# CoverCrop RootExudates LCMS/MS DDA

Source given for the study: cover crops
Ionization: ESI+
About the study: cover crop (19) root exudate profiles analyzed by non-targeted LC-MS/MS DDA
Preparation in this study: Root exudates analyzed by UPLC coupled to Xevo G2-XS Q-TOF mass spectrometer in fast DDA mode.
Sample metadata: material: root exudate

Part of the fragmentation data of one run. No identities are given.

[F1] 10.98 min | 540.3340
117.096 (45), 133.093 (68), 154.053 (59), 175.965 (43), 254.090 (52), 273.108 (57), 278.125 (48), 283.278 (48), 284.122 (41), 287.971 (48), 335.220 (52), 350.227 (43), 395.075 (50), 398.906 (100), 496.055 (48), 498.132 (43), 500.353 (82), 523.292 (48)

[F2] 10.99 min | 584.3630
170.948 (24), 175.035 (21), 239.154 (77), 292.078 (24), 305.252 (67), 343.225 (31), 387.054 (22), 403.185 (95), 465.274 (21), 468.272 (24), 480.152 (21), 496.474 (56), 502.447 (23), 510.840 (27), 517.379 (24), 530.336 (62), 546.030 (40), 551.458 (100)

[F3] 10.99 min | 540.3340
149.072 (34), 162.091 (53), 200.863 (26), 229.170 (34), 232.082 (79), 246.094 (53), 249.185 (31), 260.959 (30), 286.157 (100), 328.160 (31), 372.297 (30), 380.131 (26), 382.174 (34), 385.179 (43), 463.212 (52), 475.038 (32), 481.182 (36), 506.087 (31)

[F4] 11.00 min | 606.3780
117.093 (60), 137.102 (75), 163.105 (40), 175.134 (38), 200.094 (38), 229.014 (50), 245.083 (100), 259.167 (48), 306.163 (40), 323.142 (42), 331.751 (46), 382.282 (46), 459.322 (44), 490.302 (40), 524.216 (40), 525.319 (54), 576.581 (85), 579.361 (40)

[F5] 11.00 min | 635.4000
89.058 (26), 117.087 (31), 180.902 (21), 233.126 (100), 287.115 (31), 310.221 (26), 383.204 (24), 385.198 (33), 403.006 (24), 418.285 (24), 513.470 (53), 532.395 (34), 553.036 (26), 557.049 (32), 560.069 (24), 578.094 (26), 606.388 (31), 614.385 (27)

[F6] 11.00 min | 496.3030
89.062 (30), 123.011 (21), 135.123 (52), 234.147 (25), 268.154 (25), 271.160 (24), 273.095 (24), 281.157 (19), 330.119 (26), 340.165 (25), 341.317 (29), 392.947 (24), 413.204 (35), 415.167 (21), 456.270 (100), 457.219 (40), 457.281 (22), 479.295 (29)

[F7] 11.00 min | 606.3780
117.091 (100), 173.996 (37), 271.700 (34), 295.021 (56), 306.279 (41), 315.900 (56), 338.023 (36), 345.994 (36), 375.054 (42), 375.141 (32), 464.163 (32), 488.209 (32), 490.337 (42), 503.057 (32), 508.242 (39), 521.122 (42), 560.951 (34), 565.428 (61)

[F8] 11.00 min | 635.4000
59.049 (4), 103.074 (4), 147.096 (4), 171.103 (4), 186.126 (11), 338.137 (6), 343.230 (5), 385.173 (4), 498.332 (5), 503.374 (5), 511.144 (5), 525.138 (6), 591.382 (10), 594.324 (5), 598.217 (11), 605.399 (4), 613.480 (5), 635.406 (100)

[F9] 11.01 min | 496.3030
59.046 (51), 98.097 (47), 139.918 (47), 228.225 (65), 250.092 (47), 258.939 (49), 266.942 (47), 267.203 (44), 273.152 (100), 303.228 (63), 343.227 (95), 371.094 (49), 382.280 (47), 387.196 (44), 433.163 (70), 437.207 (67), 455.301 (47), 456.237 (44)

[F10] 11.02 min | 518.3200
112.112 (53), 123.112 (71), 145.019 (41), 152.964 (47), 181.125 (71), 316.225 (47), 318.200 (75), 344.071 (100), 354.886 (43), 364.819 (65), 372.233 (45), 395.135 (75), 397.136 (41), 403.237 (43), 444.387 (55), 477.261 (51), 477.292 (88), 501.223 (45)

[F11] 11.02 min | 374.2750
73.046 (14), 73.057 (8), 177.175 (5), 183.036 (4), 250.963 (6), 266.991 (11), 267.005 (20), 268.001 (100), 268.019 (20), 268.999 (91), 269.020 (19), 269.991 (6), 328.236 (5), 356.066 (19), 356.333 (6), 357.067 (6), 357.082 (7), 368.047 (6)

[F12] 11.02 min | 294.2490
81.072 (60), 95.056 (41), 98.062 (34), 105.061 (32), 105.071 (60), 107.074 (66), 112.079 (47), 121.105 (41), 134.073 (46), 137.094 (34), 165.013 (78), 180.136 (32), 183.122 (44), 196.125 (40), 199.032 (37), 209.089 (38), 264.120 (44), 279.170 (100)

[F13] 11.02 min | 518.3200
156.954 (54), 251.175 (42), 278.989 (52), 284.021 (42), 288.965 (48), 297.144 (44), 313.053 (40), 373.905 (42), 394.290 (56), 395.121 (42), 397.145 (100), 401.040 (42), 405.947 (42), 458.225 (90), 458.257 (42), 464.338 (50), 478.229 (42), 510.324 (50)

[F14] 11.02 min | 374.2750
73.049 (47), 74.051 (10), 75.046 (11), 183.128 (7), 221.085 (7), 266.996 (34), 267.006 (54), 268.002 (100), 268.013 (30), 268.996 (57), 269.007 (52), 325.990 (12), 333.219 (8), 335.243 (7), 356.073 (25), 356.243 (6), 357.076 (39), 374.279 (7)

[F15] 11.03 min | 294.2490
69.067 (26), 69.073 (35), 70.082 (54), 94.071 (27), 105.072 (54), 107.092 (71), 126.127 (36), 165.033 (25), 178.096 (27), 191.142 (29), 203.176 (43), 219.011 (52), 222.127 (29), 233.166 (27), 236.740 (27), 250.095 (100), 254.139 (25), 275.961 (43)

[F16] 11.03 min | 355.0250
86.063 (10), 118.037 (13), 123.123 (23), 159.012 (10), 165.877 (9), 173.129 (9), 206.121 (14), 207.138 (10), 231.128 (17), 250.964 (27), 254.196 (14), 254.867 (17), 255.869 (11), 266.996 (100), 267.008 (84), 267.994 (23), 295.186 (10), 319.221 (17)

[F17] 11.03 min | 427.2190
109.103 (9), 121.110 (7), 135.024 (9), 137.135 (8), 167.104 (96), 167.116 (13), 168.104 (8), 171.006 (15), 179.077 (6), 189.010 (12), 189.023 (22), 301.142 (66), 301.161 (9), 302.157 (7), 315.121 (100), 316.115 (13), 316.131 (9), 387.178 (13)

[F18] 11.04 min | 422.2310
100.036 (7), 100.041 (7), 107.085 (6), 156.981 (6), 186.018 (7), 195.076 (5), 242.282 (12), 242.295 (9), 243.298 (5), 299.148 (8), 321.145 (5), 324.290 (100), 325.289 (25), 381.203 (11), 381.225 (5), 404.299 (9), 405.206 (5), 422.232 (8)

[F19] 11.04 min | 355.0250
73.050 (31), 157.102 (18), 187.009 (19), 202.038 (19), 213.073 (27), 217.160 (30), 221.147 (18), 240.156 (25), 249.180 (35), 250.965 (28), 250.981 (21), 254.862 (19), 255.871 (33), 258.145 (23), 266.998 (100), 268.002 (53), 282.148 (19), 338.298 (32)

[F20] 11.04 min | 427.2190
167.104 (100), 167.115 (13), 170.999 (8), 171.008 (15), 172.012 (6), 183.098 (8), 189.017 (34), 301.139 (30), 301.150 (45), 302.151 (7), 315.124 (96), 315.147 (18), 315.163 (6), 316.121 (6), 386.162 (9), 386.184 (38), 386.207 (10), 387.208 (12)

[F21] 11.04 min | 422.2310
82.075 (7), 137.972 (6), 156.979 (8), 181.060 (6), 210.079 (5), 213.087 (14), 236.185 (7), 242.276 (6), 242.288 (18), 297.143 (9), 299.156 (14), 309.137 (7), 324.294 (100), 325.293 (28), 325.308 (6), 336.200 (7), 341.219 (6), 362.256 (8)

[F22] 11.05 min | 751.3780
112.119 (50), 136.082 (23), 297.886 (24), 383.124 (23), 406.776 (22), 411.226 (36), 482.912 (27), 517.199 (27), 551.262 (26), 567.901 (41), 624.989 (23), 625.510 (42), 660.445 (100), 710.885 (23), 710.953 (22), 743.182 (34), 745.003 (23), 746.375 (24)

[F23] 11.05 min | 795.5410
247.081 (3), 263.166 (2), 445.342 (2), 540.578 (3), 544.829 (2), 556.027 (2), 561.292 (4), 570.163 (2), 604.229 (3), 608.949 (3), 696.486 (2), 697.957 (3), 699.904 (3), 720.499 (2), 723.533 (3), 737.473 (4), 755.471 (2), 795.544 (100)

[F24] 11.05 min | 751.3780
176.134 (37), 185.157 (37), 340.202 (33), 511.088 (46), 527.903 (48), 609.902 (37), 610.352 (56), 625.717 (43), 633.196 (41), 647.164 (54), 648.037 (44), 651.805 (50), 668.335 (56), 671.922 (37), 686.767 (35), 691.395 (100), 694.931 (70), 710.368 (44)

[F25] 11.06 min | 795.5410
140.064 (2), 233.191 (2), 485.037 (2), 537.915 (2), 547.382 (2), 604.536 (5), 606.152 (2), 632.077 (2), 697.084 (2), 703.771 (2), 734.833 (2), 736.006 (2), 739.416 (2), 750.341 (2), 766.741 (3), 767.498 (5), 768.488 (2), 795.540 (100)

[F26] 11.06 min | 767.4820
172.078 (53), 240.846 (38), 254.249 (60), 283.182 (68), 315.059 (100), 438.267 (57), 472.933 (43), 516.895 (40), 541.156 (57), 557.339 (45), 610.365 (49), 616.218 (55), 634.804 (62), 668.043 (43), 688.198 (85), 690.893 (72), 707.380 (40), 722.072 (40)

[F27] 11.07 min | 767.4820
233.117 (5), 310.857 (5), 354.725 (5), 477.196 (7), 501.203 (6), 562.334 (5), 578.361 (5), 579.641 (7), 598.321 (5), 598.801 (9), 608.911 (6), 710.362 (5), 727.398 (7), 727.987 (5), 752.102 (5), 754.870 (5), 758.949 (6), 767.491 (100)

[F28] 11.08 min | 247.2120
81.071 (19), 91.058 (9), 93.069 (37), 93.079 (35), 95.088 (13), 105.082 (20), 107.056 (15), 107.066 (8), 107.084 (20), 121.101 (37), 124.080 (16), 124.088 (100), 124.094 (42), 135.126 (13), 165.116 (22), 207.039 (23), 225.054 (12), 233.108 (9)

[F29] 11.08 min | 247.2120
79.056 (10), 79.061 (13), 81.074 (8), 83.062 (8), 91.061 (10), 93.066 (15), 93.073 (15), 102.098 (10), 107.083 (16), 121.101 (19), 121.107 (8), 124.086 (100), 124.099 (14), 125.095 (7), 148.091 (9), 191.002 (8), 207.024 (7), 207.046 (7)

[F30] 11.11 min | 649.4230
125.127 (42), 149.133 (54), 281.182 (60), 349.301 (77), 350.240 (42), 388.235 (47), 427.125 (79), 437.137 (54), 474.987 (49), 550.302 (56), 558.873 (72), 563.228 (49), 566.345 (44), 586.979 (95), 589.347 (67), 610.388 (100), 618.362 (51), 632.430 (44)

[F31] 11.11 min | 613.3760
89.062 (27), 117.096 (100), 131.076 (24), 133.084 (39), 191.125 (19), 267.203 (23), 306.200 (25), 371.237 (19), 387.194 (31), 394.227 (29), 415.262 (66), 457.070 (37), 464.258 (34), 525.240 (27), 567.462 (19), 574.933 (26), 595.418 (38), 605.791 (20)

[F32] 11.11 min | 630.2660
191.136 (49), 263.174 (93), 291.261 (66), 299.087 (85), 307.847 (49), 345.242 (54), 386.187 (56), 406.183 (49), 431.403 (49), 445.093 (49), 467.290 (54), 506.353 (100), 514.320 (56), 525.944 (54), 531.451 (59), 548.968 (93), 572.169 (51), 584.352 (59)

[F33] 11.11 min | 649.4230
123.947 (9), 232.134 (10), 280.160 (9), 353.119 (10), 365.225 (10), 379.897 (9), 461.340 (11), 522.274 (11), 542.891 (9), 574.529 (9), 591.380 (11), 592.916 (10), 594.244 (9), 594.313 (15), 603.445 (9), 604.729 (9), 637.038 (9), 649.422 (100)

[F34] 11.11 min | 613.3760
89.057 (20), 131.076 (24), 133.090 (52), 177.112 (21), 298.099 (45), 319.231 (20), 353.002 (20), 353.225 (22), 385.191 (22), 411.889 (23), 459.246 (30), 466.094 (27), 550.721 (20), 551.291 (22), 570.401 (100), 572.392 (25), 573.112 (32), 601.514 (22)

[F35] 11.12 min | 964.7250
117.088 (5), 117.097 (13), 159.133 (3), 173.118 (3), 173.127 (8), 175.124 (4), 175.130 (11), 233.176 (13), 234.188 (4), 291.215 (10), 407.314 (7), 408.313 (7), 465.348 (4), 581.441 (4), 674.952 (5), 867.511 (4), 920.268 (6), 964.716 (100)

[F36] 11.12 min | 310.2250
81.070 (34), 91.052 (32), 119.052 (28), 121.108 (65), 123.090 (36), 131.008 (28), 135.090 (95), 197.124 (28), 199.111 (34), 238.137 (49), 239.138 (28), 268.999 (28), 269.272 (38), 270.006 (45), 270.277 (100), 280.079 (47), 283.921 (36), 310.227 (82)

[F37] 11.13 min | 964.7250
115.077 (9), 117.090 (15), 117.096 (12), 159.145 (7), 175.130 (28), 175.140 (18), 175.149 (8), 233.177 (8), 239.154 (6), 703.442 (6), 741.940 (6), 801.321 (6), 849.529 (7), 902.237 (7), 947.683 (8), 948.691 (17), 948.719 (17), 964.715 (100)

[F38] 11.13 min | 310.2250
95.085 (12), 156.053 (8), 158.156 (7), 170.105 (8), 177.078 (11), 222.181 (14), 236.135 (8), 236.151 (14), 250.975 (7), 251.079 (8), 252.951 (12), 252.966 (13), 252.981 (15), 266.991 (7), 268.984 (9), 270.280 (100), 279.707 (8), 291.104 (7)

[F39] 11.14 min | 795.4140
89.056 (2), 237.123 (3), 278.898 (2), 279.129 (2), 420.801 (2), 458.680 (2), 471.201 (3), 511.105 (2), 531.860 (2), 543.812 (2), 613.438 (5), 614.116 (2), 648.260 (2), 697.689 (2), 707.323 (3), 767.983 (2), 780.511 (3), 795.414 (100)

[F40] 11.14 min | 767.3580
103.078 (4), 233.175 (4), 414.311 (6), 437.104 (5), 489.710 (4), 493.261 (4), 578.027 (7), 582.132 (5), 587.066 (4), 600.612 (5), 639.206 (4), 667.317 (4), 690.643 (4), 703.082 (6), 723.453 (4), 728.422 (5), 757.337 (6), 767.368 (100)

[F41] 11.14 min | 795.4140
413.137 (2), 440.039 (2), 457.237 (2), 533.063 (2), 541.111 (2), 563.983 (2), 568.153 (3), 581.077 (2), 583.171 (2), 593.655 (2), 603.003 (2), 646.894 (2), 670.409 (2), 685.202 (2), 706.731 (2), 737.864 (2), 758.278 (3), 795.419 (100)

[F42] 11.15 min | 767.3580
145.038 (4), 164.011 (5), 173.115 (4), 368.249 (4), 424.298 (4), 450.748 (4), 513.149 (6), 557.995 (4), 563.395 (4), 643.938 (4), 649.268 (4), 678.705 (5), 688.507 (4), 707.172 (5), 708.017 (5), 715.479 (8), 767.368 (100)

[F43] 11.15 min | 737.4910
224.028 (20), 229.147 (26), 262.088 (21), 288.755 (21), 385.185 (18), 386.238 (29), 393.169 (18), 407.162 (18), 418.132 (23), 429.139 (17), 487.368 (18), 495.972 (64), 510.163 (18), 575.078 (17), 621.395 (100), 678.572 (22), 696.952 (25), 697.073 (23)

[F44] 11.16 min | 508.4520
82.070 (100), 111.051 (48), 128.071 (46), 129.053 (91), 159.048 (63), 182.105 (33), 199.101 (28), 223.146 (52), 239.159 (29), 284.218 (24), 295.131 (58), 309.289 (40), 321.785 (71), 330.219 (31), 401.162 (42), 426.387 (38), 426.405 (29), 472.172 (37)

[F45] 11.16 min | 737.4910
103.074 (64), 117.069 (48), 200.858 (48), 219.064 (82), 259.168 (41), 316.975 (48), 373.208 (86), 398.890 (75), 422.341 (80), 442.279 (48), 476.866 (45), 511.331 (57), 520.371 (61), 599.795 (41), 627.580 (52), 687.041 (66), 705.694 (100), 724.495 (45)

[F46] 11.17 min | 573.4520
87.048 (24), 103.042 (27), 133.085 (48), 230.145 (24), 249.196 (40), 292.194 (52), 292.204 (100), 336.949 (25), 437.065 (26), 467.930 (20), 487.233 (22), 513.420 (20), 515.317 (39), 515.403 (22), 517.308 (21), 521.213 (21), 533.325 (24), 544.874 (50)

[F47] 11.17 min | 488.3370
205.126 (63), 230.085 (58), 233.196 (50), 237.115 (50), 245.100 (63), 263.970 (55), 309.283 (53), 321.175 (55), 327.183 (53), 341.281 (100), 365.084 (61), 366.780 (68), 373.231 (53), 389.276 (55), 401.237 (68), 404.360 (63), 429.280 (87), 454.295 (74)

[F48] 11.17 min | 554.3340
89.064 (30), 133.090 (100), 133.979 (29), 193.086 (57), 219.126 (44), 266.885 (31), 269.031 (30), 286.245 (30), 287.119 (33), 290.179 (34), 300.162 (36), 323.091 (39), 385.173 (53), 386.688 (31), 466.293 (46), 467.818 (30), 497.170 (30), 508.310 (29)

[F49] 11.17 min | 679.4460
100.113 (6), 186.116 (4), 266.033 (4), 326.942 (4), 338.790 (3), 425.111 (6), 457.340 (3), 539.158 (3), 549.171 (4), 556.089 (3), 631.364 (3), 657.017 (4), 661.477 (3), 679.447 (100)

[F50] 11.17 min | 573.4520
69.032 (32), 89.063 (35), 180.013 (65), 244.198 (35), 268.081 (42), 284.186 (53), 292.189 (37), 292.212 (100), 293.218 (54), 332.145 (56), 386.940 (67), 416.359 (39), 423.967 (37), 463.845 (35), 517.291 (35), 528.951 (33), 555.386 (44), 563.612 (35)

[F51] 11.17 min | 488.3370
111.045 (11), 164.902 (9), 165.129 (10), 222.191 (10), 241.945 (13), 267.195 (17), 295.131 (13), 344.860 (10), 351.220 (13), 383.184 (10), 388.835 (11), 406.232 (20), 442.662 (11), 443.265 (13), 444.213 (10), 448.357 (10), 468.803 (10), 488.330 (100)

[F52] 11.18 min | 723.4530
208.095 (33), 373.192 (56), 415.899 (37), 462.711 (37), 474.406 (37), 504.828 (50), 507.104 (52), 512.139 (81), 539.732 (46), 564.312 (39), 628.753 (100), 641.974 (43), 642.942 (44), 665.164 (43), 705.384 (43), 706.326 (41), 706.396 (52), 712.464 (48)

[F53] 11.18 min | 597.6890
133.094 (90), 180.977 (46), 230.868 (46), 245.162 (48), 300.218 (56), 305.922 (100), 311.017 (48), 344.861 (62), 347.050 (56), 382.713 (46), 406.258 (79), 416.282 (58), 425.182 (58), 445.097 (52), 466.257 (44), 471.257 (50), 568.391 (94), 580.261 (81)

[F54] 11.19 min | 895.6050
442.945 (2), 467.806 (4), 652.448 (2), 706.961 (2), 707.873 (2), 707.988 (2), 752.408 (2), 756.097 (2), 809.728 (5), 868.858 (3), 877.502 (2), 889.698 (2), 895.597 (100)

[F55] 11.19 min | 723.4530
112.114 (42), 131.073 (100), 236.962 (77), 295.265 (30), 339.194 (33), 364.230 (30), 393.324 (33), 453.167 (30), 485.852 (32), 544.833 (32), 554.278 (67), 563.681 (60), 597.362 (43), 633.463 (33), 639.331 (48), 677.373 (35), 713.695 (37), 715.862 (37)

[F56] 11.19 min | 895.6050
276.157 (1), 449.016 (2), 479.250 (2), 557.734 (1), 564.619 (2), 571.450 (2), 604.122 (1), 653.781 (1), 672.068 (2), 722.572 (5), 781.259 (2), 783.175 (2), 814.587 (2), 854.749 (2), 873.189 (1), 895.598 (100)

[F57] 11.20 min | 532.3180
140.016 (29), 175.030 (26), 207.057 (29), 217.179 (36), 305.097 (27), 335.256 (34), 402.745 (56), 425.328 (31), 433.265 (34), 455.176 (47), 470.332 (30), 491.381 (56), 496.840 (29), 497.331 (59), 505.656 (89), 514.200 (29), 515.331 (100)

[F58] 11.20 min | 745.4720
259.091 (100), 366.804 (44), 385.171 (44), 433.910 (51), 443.135 (66), 460.308 (59), 606.320 (73), 662.988 (46), 663.431 (46), 664.444 (49), 681.303 (73), 682.283 (51), 700.271 (59), 700.450 (51), 723.459 (54), 726.561 (51), 730.516 (68)

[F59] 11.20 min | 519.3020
125.070 (11), 164.931 (9), 195.093 (10), 200.974 (9), 247.163 (21), 253.156 (9), 273.189 (13), 311.030 (10), 317.170 (12), 366.801 (19), 395.116 (12), 397.137 (100), 398.138 (9), 436.983 (12), 474.276 (9), 478.302 (10), 478.345 (13), 485.258 (12)

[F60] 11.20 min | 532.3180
110.095 (45), 118.974 (35), 158.975 (51), 218.072 (37), 237.143 (36), 257.153 (38), 265.106 (30), 287.157 (45), 294.056 (27), 323.135 (33), 445.272 (30), 447.205 (33), 491.298 (29), 492.281 (27), 496.333 (100), 496.827 (50), 504.325 (63), 516.361 (26)

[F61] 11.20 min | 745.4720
175.106 (2), 269.092 (3), 308.064 (5), 379.165 (3), 387.177 (7), 504.530 (3), 504.652 (3), 541.039 (2), 555.895 (3), 599.174 (4), 607.962 (3), 617.486 (5), 648.378 (3), 663.442 (2), 709.132 (2), 715.511 (2), 717.401 (4), 745.481 (100)

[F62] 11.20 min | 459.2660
135.116 (32), 163.106 (37), 168.138 (100), 184.891 (33), 194.073 (42), 203.025 (33), 206.887 (42), 248.900 (39), 275.196 (42), 281.148 (79), 307.267 (42), 316.129 (46), 333.104 (40), 333.213 (68), 383.234 (53), 418.228 (70), 423.262 (35), 424.271 (35)

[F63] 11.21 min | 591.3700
152.887 (79), 182.081 (53), 196.172 (53), 234.172 (55), 255.137 (53), 262.123 (79), 277.886 (79), 292.859 (63), 292.950 (68), 295.085 (87), 306.015 (71), 311.030 (55), 433.023 (95), 549.990 (55), 551.077 (100), 551.150 (71), 551.270 (60), 562.835 (55)

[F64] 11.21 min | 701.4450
133.092 (53), 177.108 (53), 247.196 (60), 257.137 (98), 293.146 (55), 384.214 (100), 385.177 (49), 459.933 (60), 502.453 (60), 553.966 (72), 558.976 (60), 579.912 (60), 621.952 (100), 623.150 (68), 649.156 (45), 656.694 (51), 670.695 (49), 679.603 (51)

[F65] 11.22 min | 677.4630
81.029 (64), 144.076 (100), 209.081 (58), 377.245 (56), 385.250 (58), 413.807 (58), 433.052 (69), 447.945 (67), 501.232 (61), 503.072 (64), 508.327 (67), 513.281 (72), 531.599 (58), 543.404 (58), 584.076 (56), 633.121 (58), 636.772 (67), 669.521 (94)

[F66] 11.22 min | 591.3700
144.072 (37), 167.071 (33), 311.836 (37), 321.863 (100), 345.165 (35), 368.172 (41), 372.973 (41), 382.251 (65), 419.185 (50), 437.227 (33), 447.280 (33), 479.326 (37), 483.254 (52), 527.154 (33), 533.342 (35), 551.146 (37), 551.204 (72), 557.338 (44)

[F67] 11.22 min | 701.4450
99.081 (29), 127.076 (50), 139.014 (93), 304.118 (28), 339.180 (34), 364.291 (100), 418.154 (38), 453.121 (60), 468.812 (28), 503.307 (57), 526.022 (29), 533.715 (28), 567.961 (41), 584.444 (31), 614.600 (41), 633.010 (35), 661.108 (35), 689.134 (29)

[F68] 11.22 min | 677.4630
122.088 (90), 123.942 (58), 157.095 (50), 177.118 (70), 187.149 (50), 189.145 (53), 208.143 (78), 244.167 (83), 318.235 (60), 357.202 (50), 418.255 (98), 496.327 (73), 528.458 (78), 534.008 (48), 551.775 (100), 616.412 (58), 632.153 (55), 643.432 (48)

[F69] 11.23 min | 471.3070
107.064 (70), 107.972 (48), 112.995 (59), 137.837 (50), 169.125 (83), 207.065 (57), 221.193 (83), 224.908 (43), 281.077 (61), 297.041 (59), 299.202 (88), 302.156 (43), 311.221 (72), 327.277 (78), 331.098 (65), 376.339 (50), 430.258 (54), 431.221 (100)

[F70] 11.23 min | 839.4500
233.171 (2), 289.194 (3), 344.260 (2), 408.224 (2), 411.113 (2), 456.403 (2), 461.170 (2), 462.160 (2), 596.109 (2), 600.818 (2), 657.059 (4), 692.042 (2), 723.215 (2), 758.631 (2), 765.157 (2), 839.442 (100)

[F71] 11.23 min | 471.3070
149.024 (41), 178.076 (32), 197.122 (28), 235.096 (33), 237.300 (100), 256.138 (65), 261.082 (35), 275.115 (30), 344.167 (72), 355.075 (43), 408.232 (30), 413.344 (43), 427.308 (77), 429.251 (33), 430.255 (58), 430.300 (58), 431.006 (30), 454.279 (72)

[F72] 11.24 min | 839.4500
232.855 (3), 269.113 (4), 317.246 (4), 458.213 (3), 479.291 (3), 576.480 (15), 618.929 (3), 619.983 (3), 648.184 (4), 710.475 (8), 712.469 (3), 759.778 (4), 778.989 (3), 798.940 (3), 839.440 (100)

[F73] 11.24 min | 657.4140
89.067 (64), 157.095 (51), 261.115 (69), 274.173 (46), 297.086 (62), 311.040 (59), 357.068 (85), 358.136 (56), 374.969 (51), 387.020 (46), 452.965 (54), 454.688 (79), 557.225 (100), 567.786 (64), 579.375 (59), 601.276 (51), 621.723 (54), 645.067 (59)

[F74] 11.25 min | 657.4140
89.066 (100), 115.109 (22), 176.142 (30), 202.035 (27), 282.121 (23), 315.136 (22), 331.112 (23), 351.224 (22), 447.292 (27), 459.278 (38), 490.245 (30), 497.477 (27), 528.049 (23), 532.791 (24), 584.722 (26), 636.690 (28), 641.135 (26), 649.463 (50)
